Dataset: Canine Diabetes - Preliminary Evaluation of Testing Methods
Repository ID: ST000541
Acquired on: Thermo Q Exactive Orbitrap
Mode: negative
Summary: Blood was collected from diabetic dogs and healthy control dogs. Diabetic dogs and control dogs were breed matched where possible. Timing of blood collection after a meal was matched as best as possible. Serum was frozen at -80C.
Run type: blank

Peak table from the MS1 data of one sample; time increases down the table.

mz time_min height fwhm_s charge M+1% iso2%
95.0248 14.69 1.4e5 36 - - -
91.0297 14.69 1.3e5 11 - - -
112.0516 14.69 6.1e4 2 - - -
108.0566 14.69 4.8e4 2 - - -
193.0728 14.69 4.3e4 5 - - -
183.9341 14.69 4.0e4 2 - - -
126.0670 14.69 3.7e4 2 - - -
216.0889 14.69 3.6e4 5 - - -
173.0573 14.69 2.9e4 1 - - -
159.0413 14.69 2.6e4 1 - - -
157.0617 14.69 2.6e4 2 - - -
181.0731 14.69 2.5e4 3 - - -
187.0735 14.69 2.3e4 4 - - -
214.0835 14.69 2.2e4 2 - - -
86.0244 14.69 2.1e4 3 - - -
874.4912 14.70 5.7e4 68 - - -
106.0695 14.70 2.5e4 4 - - -
342.8545 14.70 2.1e4 21 - - -
851.5655 14.70 2.6e4 3 - - -
165.9350 14.71 2.2e4 2 - - -
132.0204 14.71 3.6e4 8 - - -
921.5674 14.71 2.5e4 4 - - -
178.0735 14.71 2.5e4 2 - - -
129.0202 14.71 2.1e4 1 - - -
90.9805 14.72 4.0e4 3 - - -
116.7952 14.72 2.1e4 3 - - -
299.2589 14.72 8.8e4 3 1 18 -
117.0608 14.72 3.5e4 2 - - -
135.9026 14.72 2.8e4 2 - - -
297.2431 14.72 2.5e4 4 - - -
116.8954 14.73 1.2e5 3 - - -
144.0316 14.73 2.1e4 1 - - -
137.9864 14.74 2.4e4 3 - - -
137.8982 14.74 2.9e4 5 - - -
140.9397 14.74 2.0e4 13 - - -
199.0737 14.75 2.8e4 3 - - -
93.0091 14.75 4.9e4 4 - - -
116.9621 14.76 1.2e5 4 - - -
171.9707 14.76 2.4e4 2 - - -
79.0296 14.76 3.2e4 9 - - -
966.4778 14.76 2.6e4 1 - - -
182.0472 14.77 3.2e4 2 - - -
766.5374 14.77 2.7e4 2 - - -
183.0675 14.77 2.5e4 4 - - -
176.0465 14.77 2.4e4 1 - - -
164.8388 14.77 2.1e4 2 - - -
742.5392 14.78 2.3e4 3 - - -
806.5834 14.78 4.2e4 8 - - -
120.0441 14.78 2.0e4 7 - - -
102.9329 14.79 1.2e5 24 - - -
885.5477 14.79 2.3e4 2 - - -
553.1312 14.80 2.4e4 2 - - -
210.0784 14.80 3.5e4 13 - - -
904.5314 14.80 2.8e4 6 - - -
156.0313 14.80 2.3e4 2 - - -
842.5477 14.81 2.7e4 9 - - -
269.2120 14.81 2.2e4 2 - - -
127.9421 14.81 2.1e4 3 - - -
211.0464 14.81 2.0e4 1 - - -
240.0595 14.81 8.1e4 3 - - -
241.0561 14.81 5.5e4 3 - - -
223.0278 14.81 4.5e4 2 - - -
507.1217 14.82 4.1e4 2 1 44 -
165.0408 14.82 1.3e5 5 - - -
254.8520 14.82 3.0e4 2 - - -
168.0413 14.82 2.3e4 3 - - -
116.9632 14.82 1.2e5 3 - - -
189.0416 14.82 2.5e4 1 - - -
142.9819 14.82 2.0e4 2 - - -
143.0460 14.83 2.5e4 2 - - -
345.1856 14.83 4.9e4 2 - - -
288.8369 14.83 2.3e4 2 - - -
206.9666 14.83 2.1e4 1 - - -
195.9258 14.83 2.1e4 4 - - -
95.0248 14.83 1.3e5 7 - - -
153.0306 14.83 2.2e4 3 - - -
116.8949 14.84 1.3e5 6 - - -
311.2014 14.84 3.1e4 2 - - -
185.0830 14.84 3.0e4 2 - - -
106.0122 14.84 2.7e4 2 - - -
121.0599 14.84 2.6e4 4 - - -
187.0734 14.84 2.6e4 2 - - -
158.0359 14.84 2.5e4 2 - - -
212.0943 14.84 2.3e4 1 - - -
134.0472 14.84 2.2e4 3 - - -
200.0940 14.84 3.0e4 4 - - -
204.0889 14.84 3.0e4 2 - - -
151.0129 14.84 2.5e4 2 - - -
172.0280 14.84 2.5e4 2 - - -
237.0893 14.84 2.4e4 2 - - -
184.0716 14.84 2.4e4 2 - - -
186.0426 14.84 2.4e4 3 - - -
181.0519 14.84 2.1e4 2 - - -
129.0201 14.84 2.0e4 5 - - -
924.5068 14.85 7.0e4 82 - - -
851.5645 14.85 2.1e4 8 - - -
881.6108 14.86 6.2e4 87 - - -
858.6134 14.87 2.9e4 1 - - -
229.9370 14.87 2.1e4 8 - - -
92.9284 14.87 2.9e4 7 - - -
299.2589 14.88 3.0e4 4 - - -
187.0975 14.88 2.3e4 2 - - -
196.0628 14.88 3.4e4 2 - - -
116.7949 14.88 3.4e4 6 - - -
252.1004 14.88 2.2e4 1 - - -
206.9671 14.88 2.1e4 2 - - -
72.9925 14.89 2.2e4 2 - - -
220.0839 14.89 2.1e4 9 - - -
200.0675 14.89 2.0e4 3 - - -
117.0605 14.89 4.0e4 6 - - -
899.4948 14.89 1.0e5 76 - - -
966.4797 14.89 2.4e4 2 1 68 -
817.5352 14.90 3.1e4 4 - - -
339.1996 14.90 6.4e4 23 - - -
116.9613 14.91 1.2e5 6 - - -
87.0196 14.91 2.0e4 5 - - -
200.0940 14.92 3.1e4 4 - - -
200.0577 14.92 3.5e4 3 - - -
171.9707 14.92 2.2e4 3 - - -
134.0553 14.92 2.1e4 1 - - -
125.0549 14.93 2.9e4 7 - - -
875.4936 14.93 2.9e4 3 - - -
228.0891 14.93 2.4e4 5 - - -
903.5237 14.93 3.8e4 16 - - -
141.0207 14.93 3.1e4 4 - - -
204.9347 14.93 2.4e4 5 - - -
135.9026 14.93 2.3e4 4 - - -
329.2332 14.93 2.3e4 1 - - -
896.5595 14.93 2.4e4 4 - - -
882.6150 14.93 2.4e4 8 - - -
171.8314 14.94 3.1e4 22 - - -
185.0830 14.94 2.9e4 4 - - -
201.9062 14.94 2.8e4 2 - - -
133.0601 14.94 2.4e4 4 - - -
801.5475 14.94 2.3e4 3 - - -
223.0737 14.94 2.5e4 2 - - -
297.2432 14.95 4.2e4 3 - - -
175.8871 14.95 2.0e4 6 - - -
249.1493 14.96 5.7e4 3 - - -
101.0242 14.96 2.7e4 7 - - -
776.5449 14.96 2.3e4 2 - - -
171.9320 14.96 2.3e4 1 - - -
851.5636 14.96 2.0e4 2 - - -
174.0671 14.97 2.7e4 2 - - -
120.0441 14.97 2.4e4 2 - - -
116.9619 14.98 1.2e5 3 - - -
161.9135 14.98 2.4e4 2 - - -
98.0355 14.98 6.9e4 105 - - -
84.0197 14.98 3.4e4 2 - - -
126.0197 14.98 2.6e4 2 - - -
116.0351 14.98 2.5e4 2 - - -
115.0147 14.98 2.1e4 2 - - -
316.7791 14.98 3.4e4 2 - - -
115.0514 14.98 3.4e4 4 - - -
742.5379 14.98 2.7e4 1 - - -
143.0460 14.98 2.6e4 3 - - -
116.8951 14.99 1.2e5 2 - - -
164.8389 14.99 2.2e4 3 - - -
162.0782 15.00 2.3e4 3 - - -
197.8079 15.00 2.4e4 4 - - -
119.0441 15.00 2.0e4 4 - - -
124.0276 15.00 7.2e4 101 - - -
156.0314 15.01 2.4e4 1 - - -
99.0198 15.01 5.6e4 5 - - -
93.0283 15.01 3.8e4 6 - - -
126.0671 15.01 2.7e4 1 - - -
96.0327 15.01 2.6e4 2 - - -
96.0201 15.01 2.2e4 2 - - -
225.7956 15.01 2.2e4 2 - - -
776.5451 15.01 2.1e4 2 - - -
116.9622 15.02 1.2e5 3 - - -
176.8432 15.02 2.2e4 4 - - -
128.0253 15.02 2.1e4 4 - - -
800.5450 15.03 4.8e4 60 - - -
116.7959 15.03 2.6e4 2 - - -
138.9706 15.04 2.3e4 1 - - -
209.0679 15.04 2.3e4 4 - - -
105.0328 15.04 2.1e4 1 - - -
186.0425 15.04 2.0e4 2 - - -
118.0045 15.04 3.0e4 4 - - -
288.8370 15.04 2.1e4 3 - - -
182.0472 15.05 3.8e4 2 - - -
211.0737 15.05 3.6e4 2 - - -
133.0601 15.05 3.0e4 2 - - -
157.0617 15.05 2.1e4 2 - - -
196.0628 15.05 3.6e4 3 - - -
237.0894 15.05 2.4e4 2 - - -
115.0304 15.05 3.2e4 2 - - -
188.9331 15.05 2.8e4 4 - - -
181.0731 15.05 2.4e4 2 - - -
221.8004 15.05 2.4e4 5 - - -
792.5364 15.05 2.3e4 2 - - -
553.1320 15.05 2.0e4 3 - - -
813.5851 15.07 2.3e4 1 - - -
168.0412 15.07 2.6e4 3 - - -
299.2591 15.08 2.6e4 3 - - -
794.5468 15.08 2.0e4 2 - - -
116.7952 15.08 2.2e4 2 - - -
297.2432 15.09 4.6e4 3 - - -
117.0606 15.09 2.8e4 2 - - -
271.2277 15.09 9.6e4 3 1 18 -
254.8518 15.09 2.9e4 4 - - -
144.0443 15.09 2.5e4 2 - - -
197.8079 15.09 2.1e4 2 - - -
116.9618 15.10 1.2e5 4 - - -
200.8589 15.10 2.9e4 13 - - -
121.0598 15.10 3.7e4 2 - - -
106.0698 15.10 3.0e4 1 - - -
116.7975 15.10 2.1e4 3 - - -
119.9241 15.11 2.9e4 3 - - -
124.0153 15.11 2.3e4 3 - - -
241.0841 15.11 2.0e4 5 - - -
141.0206 15.11 5.1e4 1 - - -
176.0465 15.11 4.1e4 2 - - -
211.0736 15.11 4.0e4 2 - - -
167.0573 15.11 3.9e4 2 - - -
90.9802 15.11 3.5e4 7 - - -
96.0086 15.11 3.4e4 2 - - -
139.0511 15.11 3.4e4 1 - - -
174.0421 15.11 3.4e4 2 - - -
118.0045 15.11 3.3e4 2 - - -
156.0312 15.11 3.1e4 1 - - -
112.0404 15.11 3.0e4 2 - - -
223.0735 15.11 2.9e4 1 - - -
243.0997 15.11 2.4e4 2 - - -
164.8388 15.11 2.1e4 2 - - -
166.0620 15.11 1.1e5 2 - - -
154.0622 15.11 9.2e4 2 - - -
179.0574 15.11 9.0e4 1 - - -
155.0461 15.11 8.5e4 1 - - -
141.0305 15.11 8.4e4 1 - - -
151.0623 15.11 8.2e4 5 - - -
137.0354 15.11 8.1e4 2 - - -
146.0361 15.11 8.0e4 5 - - -
133.0408 15.11 7.9e4 9 - - -
178.0622 15.11 7.4e4 1 - - -
153.0305 15.11 7.2e4 1 - - -
128.0355 15.11 7.1e4 1 - - -
165.0780 15.11 7.1e4 13 - - -
143.0460 15.11 7.0e4 1 - - -
193.0729 15.11 6.1e4 2 - - -
125.9289 15.11 5.9e4 10 - - -
129.0306 15.11 5.6e4 2 - - -
144.0309 15.11 5.5e4 2 - - -
204.0888 15.11 5.5e4 3 - - -
182.0567 15.11 5.4e4 1 - - -
196.0726 15.11 5.0e4 3 - - -
174.0784 15.11 4.9e4 4 - - -
135.0201 15.11 4.8e4 2 - - -
126.0671 15.11 4.6e4 4 - - -
110.0249 15.11 4.5e4 2 - - -
180.0412 15.11 4.4e4 2 - - -
184.0720 15.11 4.4e4 2 - - -
168.0412 15.11 4.3e4 2 - - -
209.0677 15.11 4.0e4 1 - - -
205.0730 15.11 4.0e4 2 - - -
132.0312 15.11 4.0e4 2 - - -
133.0601 15.11 3.6e4 4 - - -
194.0570 15.11 3.5e4 1 - - -
173.0572 15.11 3.3e4 1 - - -
151.0511 15.11 3.3e4 2 - - -
162.0782 15.11 3.3e4 2 - - -
226.0836 15.11 3.3e4 1 - - -
187.0734 15.11 3.2e4 6 - - -
220.0839 15.11 3.2e4 1 - - -
159.0413 15.11 3.2e4 1 - - -
207.0887 15.11 3.1e4 1 - - -
201.0781 15.11 3.1e4 4 - - -
218.0680 15.11 3.1e4 1 - - -
123.0315 15.11 3.0e4 4 - - -
206.0681 15.11 3.0e4 2 - - -
128.0468 15.11 2.9e4 2 - - -
157.0616 15.11 2.9e4 3 - - -
203.0937 15.11 2.7e4 4 - - -
83.9300 15.11 2.5e4 3 - - -
137.0550 15.11 2.5e4 2 - - -
185.0577 15.11 2.3e4 3 - - -
172.0704 15.11 2.3e4 12 - - -
169.0615 15.11 2.2e4 1 - - -
255.0999 15.11 2.2e4 2 - - -
197.0578 15.11 2.2e4 2 - - -
162.0418 15.11 2.1e4 2 - - -
839.5993 15.12 2.8e4 2 - - -
175.8872 15.12 2.1e4 2 - - -
81.0453 15.13 3.1e4 10 - - -
180.0778 15.13 3.1e4 4 - - -
237.0893 15.13 2.8e4 7 - - -
228.0890 15.13 3.0e4 2 - - -
269.2119 15.13 5.7e4 2 - - -
123.0394 15.13 4.0e4 5 - - -
158.9403 15.13 2.8e4 4 - - -
120.0441 15.13 2.4e4 2 - - -
116.0351 15.13 2.0e4 1 - - -
185.0465 15.14 2.3e4 3 - - -
135.9026 15.14 2.1e4 2 - - -
109.9336 15.14 2.1e4 2 - - -
203.0573 15.15 2.4e4 7 - - -
183.0674 15.15 4.0e4 12 - - -
858.6131 15.16 2.6e4 4 - - -
176.0577 15.16 4.0e4 5 - - -
84.0198 15.16 2.6e4 5 - - -
82.0405 15.17 1.3e5 23 - - -
113.0355 15.17 1.2e5 2 - - -
112.0517 15.17 7.2e4 4 - - -
84.0086 15.17 6.7e4 3 - - -
164.0579 15.17 4.9e4 14 - - -
182.0569 15.17 4.8e4 1 - - -
141.0305 15.17 4.5e4 1 - - -
138.0309 15.17 4.1e4 2 - - -
177.0417 15.17 3.9e4 7 - - -
141.0669 15.17 3.8e4 3 - - -
168.0413 15.17 3.7e4 1 - - -
75.0081 15.17 3.5e4 3 - - -
86.0244 15.17 3.2e4 1 - - -
181.0731 15.17 3.1e4 1 - - -
153.0306 15.17 2.9e4 2 - - -
87.0196 15.17 2.9e4 2 - - -
96.0200 15.17 2.7e4 1 - - -
172.0280 15.17 2.6e4 1 - - -
192.0889 15.17 2.3e4 2 - - -
157.0614 15.17 2.2e4 2 - - -
159.0416 15.17 2.1e4 1 - - -
206.9668 15.17 2.5e4 2 - - -
201.0891 15.17 2.0e4 3 - - -
116.8949 15.17 1.2e5 8 - - -
117.0608 15.19 2.7e4 3 - - -
181.0520 15.19 2.3e4 2 - - -
119.0487 15.20 3.6e4 6 - - -
188.0941 15.20 3.2e4 7 - - -
193.9324 15.20 2.8e4 2 - - -
161.9136 15.20 2.1e4 5 - - -
264.1603 15.20 2.3e4 1 - - -
144.0316 15.21 3.2e4 3 - - -
181.0730 15.21 2.7e4 4 - - -
225.0892 15.22 6.5e4 6 - - -
118.0045 15.22 4.4e4 1 - - -
252.1001 15.22 2.6e4 3 - - -
93.0202 15.22 2.6e4 1 - - -
172.0517 15.22 2.4e4 3 - - -
151.0510 15.22 2.2e4 1 - - -
118.0237 15.22 2.1e4 2 - - -
203.9717 15.22 2.0e4 1 - - -
116.9618 15.22 1.3e5 12 - - -
120.0440 15.23 2.5e4 2 - - -
98.9064 15.23 2.1e4 4 - - -
876.5030 15.23 2.9e4 3 - - -
84.0198 15.24 3.0e4 3 - - -
135.0677 15.25 7.9e4 3 - - -
139.0512 15.25 2.9e4 2 - - -
206.0683 15.25 2.6e4 2 - - -
116.0351 15.25 2.5e4 2 - - -
111.0198 15.25 1.1e5 141 - - -
137.0354 15.25 6.3e4 4 - - -
168.0777 15.25 4.4e4 4 - - -
205.0730 15.25 3.9e4 1 - - -
200.0941 15.25 3.7e4 4 - - -
141.0304 15.25 3.7e4 1 - - -
135.0200 15.25 3.3e4 4 - - -
153.0307 15.25 3.2e4 1 - - -
151.0511 15.25 3.2e4 1 - - -
180.0776 15.25 3.2e4 1 - - -
143.0459 15.25 3.1e4 3 - - -
170.0567 15.25 2.7e4 1 - - -
129.0306 15.25 2.4e4 3 - - -
183.9342 15.25 2.0e4 3 - - -
870.5494 15.26 2.8e4 3 - - -
158.0359 15.26 2.5e4 1 - - -
842.5469 15.27 2.7e4 8 - - -
187.0977 15.28 2.5e4 2 - - -
114.0098 15.28 2.8e4 7 - - -
149.0550 15.28 2.1e4 3 - - -
117.0606 15.29 3.9e4 2 - - -
206.9673 15.29 2.2e4 2 - - -
161.9136 15.29 2.1e4 6 - - -
142.9820 15.29 2.4e4 2 - - -
329.2331 15.30 2.6e4 2 - - -
126.0671 15.30 3.1e4 3 - - -
94.9803 15.31 2.8e4 7 - - -
98.9064 15.31 2.1e4 3 - - -
157.0613 15.31 2.1e4 2 - - -
178.8418 15.31 2.2e4 1 - - -
195.9057 15.32 2.1e4 6 - - -
116.9621 15.33 1.2e5 4 - - -
241.0842 15.33 2.6e4 2 - - -
117.0457 15.33 2.5e4 3 - - -
151.0128 15.33 2.4e4 5 - - -
105.0329 15.33 2.2e4 2 - - -
324.8336 15.34 2.3e4 3 - - -
93.0203 15.34 2.1e4 6 - - -
200.8589 15.34 3.2e4 5 - - -
138.0309 15.34 2.8e4 3 - - -
120.0439 15.34 2.4e4 2 - - -
116.7955 15.34 2.2e4 2 - - -
157.0617 15.35 2.2e4 5 - - -
196.9024 15.35 2.1e4 1 - - -
288.8367 15.36 2.2e4 5 - - -
354.8288 15.37 2.1e4 6 - - -
203.9715 15.37 2.1e4 4 - - -
252.1001 15.37 2.6e4 3 - - -
137.0550 15.37 2.4e4 2 - - -
